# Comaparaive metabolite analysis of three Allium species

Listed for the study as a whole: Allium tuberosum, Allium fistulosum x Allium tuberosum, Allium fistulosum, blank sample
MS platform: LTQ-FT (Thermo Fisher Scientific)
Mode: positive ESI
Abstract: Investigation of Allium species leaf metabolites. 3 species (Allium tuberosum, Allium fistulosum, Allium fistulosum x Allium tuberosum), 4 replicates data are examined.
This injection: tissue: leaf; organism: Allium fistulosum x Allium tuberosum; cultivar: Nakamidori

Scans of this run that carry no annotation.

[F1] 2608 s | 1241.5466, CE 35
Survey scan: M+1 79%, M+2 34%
strong (>30%): 517.0994 518.2908 759.7084 972.9860 1028.0682 1167.5782 1180.7590 1205.2057 1208.7185 1218.6016 1222.7896
medium (5-30%): 589.6121 621.3423 743.5800 1109.5148 1223.4429

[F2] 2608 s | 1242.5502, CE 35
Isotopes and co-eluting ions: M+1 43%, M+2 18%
strong (>30%): 621.5425 931.6646
medium (5-30%): 445.1450 501.3740 607.1373 618.6689 647.1349 727.3218 786.6005 811.0074 880.0331 991.3804 1040.4824 1126.5432 1170.7543 1182.0254 1213.5623 1224.2603

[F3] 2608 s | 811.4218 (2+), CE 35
strong (>30%): 679.7838 680.4988 736.3025 737.0463
medium (5-30%): 666.0865 722.6888 723.6224 727.5583 788.1061 789.1795 793.6521 802.0892 1065.4263 1066.4984 1164.5179 1165.5720 1221.5964 1222.5929

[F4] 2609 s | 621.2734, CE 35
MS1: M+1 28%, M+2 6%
strong (>30%): 561.2814
medium (5-30%): 562.2676 589.2706 593.2807 594.3339
weak (<5%): 487.3923 529.3012 533.2878 534.3146 590.3281

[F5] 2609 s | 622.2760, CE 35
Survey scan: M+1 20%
strong (>30%): 561.3099 562.2892
medium (5-30%): 589.2390 590.2154 593.3642 594.3398
weak (<5%): 487.2429 529.2119 533.3078 534.3593 563.2786 595.4522

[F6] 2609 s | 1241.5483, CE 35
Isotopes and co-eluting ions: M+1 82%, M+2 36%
strong (>30%): 886.3074 1120.7690 1180.6307 1182.2726 1194.6447 1197.1016 1208.5771 1209.2605 1213.5769 1219.1404
medium (5-30%): 559.2679 619.1855 620.4320 1121.6345 1183.9874

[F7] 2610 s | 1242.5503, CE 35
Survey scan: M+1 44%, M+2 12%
strong (>30%): 401.0151 621.3478 835.4824 1173.2322 1198.6743
medium (5-30%): 533.4919 534.1204 561.4294 632.4637 648.4703 961.4623 965.8387 1069.5784 1118.0947 1159.7852 1206.9081 1209.4045 1213.3367

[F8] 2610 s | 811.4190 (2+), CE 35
strong (>30%): 679.8289 680.5468 736.3896 737.0835
medium (5-30%): 666.1247 722.7909 727.9467 788.0707 789.0406 793.2867 802.0878 994.4155 1065.5597 1066.5310 1164.5433 1165.5516 1221.5291 1222.6300

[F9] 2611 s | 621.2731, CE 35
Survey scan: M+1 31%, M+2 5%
strong (>30%): 561.3276
medium (5-30%): 533.3181 562.3790 589.2003 593.3351 594.4219
weak (<5%): 487.3663 529.2347 534.3223 590.3806

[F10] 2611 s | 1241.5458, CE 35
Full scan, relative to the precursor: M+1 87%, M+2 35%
strong (>30%): 430.6569 559.0440 569.8547 675.3575 1078.4756 1082.6274 1197.4668 1201.6698 1209.7235 1213.7231 1218.3151
medium (5-30%): 1180.6553

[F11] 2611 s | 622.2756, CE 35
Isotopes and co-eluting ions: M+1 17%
strong (>30%): 561.2908 562.2606
medium (5-30%): 589.2902 593.3027 594.3018
weak (<5%): 487.2867 529.2713 533.3107 534.3014 563.2614 590.2966

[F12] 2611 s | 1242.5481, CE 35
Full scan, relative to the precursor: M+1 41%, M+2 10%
strong (>30%): 607.3126 621.3986 648.3762 812.8975 1036.2717 1209.5432 1210.5905
medium (5-30%): 418.1389 586.2574 741.5998 886.0566 1018.7122 1096.1250 1133.0007 1181.4373 1223.6248 1225.3762 1226.5760

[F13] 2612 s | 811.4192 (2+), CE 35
strong (>30%): 680.1328 736.5969
medium (5-30%): 666.0485 681.0286 722.6732 737.6127 788.1216 1065.5238 1164.5029 1165.5280 1221.5610
weak (<5%): 727.6606 789.0446 793.1054 801.8121 994.4034 1066.5262 1222.5078

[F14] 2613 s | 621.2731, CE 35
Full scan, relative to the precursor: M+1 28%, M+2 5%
strong (>30%): 561.2516
medium (5-30%): 562.2783 589.2602 593.2791 594.3988
weak (<5%): 487.2201 529.1770 533.2879 590.2740

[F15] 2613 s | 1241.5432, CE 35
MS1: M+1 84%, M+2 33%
strong (>30%): 552.3465 587.0442 944.2015 960.4257 1082.4509 1096.5645 1142.0939 1170.8403 1199.9819 1201.1570 1212.2250 1224.3629
medium (5-30%): 634.1434 1208.4646

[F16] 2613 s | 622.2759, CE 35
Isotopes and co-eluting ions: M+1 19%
strong (>30%): 561.3028 562.2996
medium (5-30%): 563.3290 589.2293 590.2558 593.3399 594.3532
weak (<5%): 487.1942 488.2833 529.2466 530.2874 533.3497 534.3464 591.3430 595.5070

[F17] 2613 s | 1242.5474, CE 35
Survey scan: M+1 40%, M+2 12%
strong (>30%): 446.1533 462.1454 533.3193 621.3914 961.7379 964.1631 1030.1293 1081.3862 1083.5490 1220.3345
medium (5-30%): 380.9670 672.0173 733.1092 799.6586 856.9049 1121.5283 1184.7969 1224.4155

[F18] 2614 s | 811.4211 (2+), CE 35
strong (>30%): 680.0949 736.6299
medium (5-30%): 665.7711 666.4891 681.0610 722.4229 723.0539 737.5803 787.8217 788.6403 793.2856 801.7539 1065.4771 1164.5278 1165.5901 1221.5623
weak (<5%): 1066.5393 1222.6689

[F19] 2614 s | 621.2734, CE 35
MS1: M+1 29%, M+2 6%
strong (>30%): 561.2753
medium (5-30%): 533.3430 562.2604 589.2193 593.3195 594.3444
weak (<5%): 487.2332 529.1885 534.3949 590.3001

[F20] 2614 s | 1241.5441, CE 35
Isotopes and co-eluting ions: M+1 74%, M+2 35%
strong (>30%): 572.8749 858.3230 1205.2915 1208.3215
medium (5-30%): 461.5500 485.2330 570.3425 582.2948 607.6273 991.3436 1004.3718 1026.8557 1137.0009 1187.7852 1203.5835 1206.6575 1212.4319

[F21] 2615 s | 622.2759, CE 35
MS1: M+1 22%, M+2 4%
strong (>30%): 561.2940 562.2903
medium (5-30%): 589.2379 590.2269 593.3230 594.3149
weak (<5%): 487.2428 529.1860 530.3154 533.2996 534.3328 563.3180 595.3568

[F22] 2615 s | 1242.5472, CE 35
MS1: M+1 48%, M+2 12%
strong (>30%): 428.2947 431.2077 474.0842 501.3911 561.3187 613.3091 847.4680 890.4026 1061.6769 1070.9208 1081.1868 1101.9330 1122.1010 1209.7805 1213.4631 1214.6118 1223.4927
medium (5-30%): 1097.1250

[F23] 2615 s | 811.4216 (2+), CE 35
strong (>30%): 679.8619 680.5355 736.3553 737.0916
medium (5-30%): 665.8548 666.6558 722.6481 727.6630 788.1151 793.5770 801.7703 994.4829 1065.4685 1066.4678 1164.5398 1165.5645 1221.6140 1222.6243

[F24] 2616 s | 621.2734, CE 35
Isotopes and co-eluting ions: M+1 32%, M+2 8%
strong (>30%): 561.2902
medium (5-30%): 562.2692 589.1663 593.3128 594.3088
weak (<5%): 487.1812 529.2446 533.3176 534.4077 590.1719

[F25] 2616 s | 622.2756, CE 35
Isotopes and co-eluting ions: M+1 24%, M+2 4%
strong (>30%): 561.2687 562.2781
medium (5-30%): 589.2640 590.2697 593.2740 594.3329
weak (<5%): 487.1909 529.2044 533.3185 534.2982 563.2571 595.3660

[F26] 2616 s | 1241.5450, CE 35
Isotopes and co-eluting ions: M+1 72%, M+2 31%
strong (>30%): 1181.6028
medium (5-30%): 420.4571 548.9101 765.6218 884.0997 963.6753 965.3123 985.2501 1129.6675 1168.0570 1187.5286 1188.2207 1205.2930
weak (<5%): 892.0846

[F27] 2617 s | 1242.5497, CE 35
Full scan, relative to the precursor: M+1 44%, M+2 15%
strong (>30%): 561.3237 621.3654 647.1101 810.5743 1024.8458 1121.7419 1224.3582
medium (5-30%): 417.2684 430.2672 807.4191 811.5323 877.8059 958.6913 984.5420 1079.5598 1197.6912 1198.8252 1209.5160

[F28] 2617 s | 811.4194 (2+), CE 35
strong (>30%): 679.8646 680.5908 736.3754 737.0552 788.1780 1164.5361
medium (5-30%): 666.0522 722.6743 728.0834 789.0361 793.6964 801.6810 994.5009 1065.4401 1066.5090 1165.5859 1221.5818 1222.5439

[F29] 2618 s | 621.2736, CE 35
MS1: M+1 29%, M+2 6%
strong (>30%): 561.3027
medium (5-30%): 562.3035 589.2328 593.3461 594.3655
weak (<5%): 487.2720 529.3048 533.3439 534.3411 590.1815

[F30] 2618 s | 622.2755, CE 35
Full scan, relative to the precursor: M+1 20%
strong (>30%): 561.3244 562.2966
medium (5-30%): 563.2575 589.1889 590.2634 593.3366 594.3248
weak (<5%): 487.1838 488.3459 529.2383 530.2538 533.3091 534.3911 595.3785
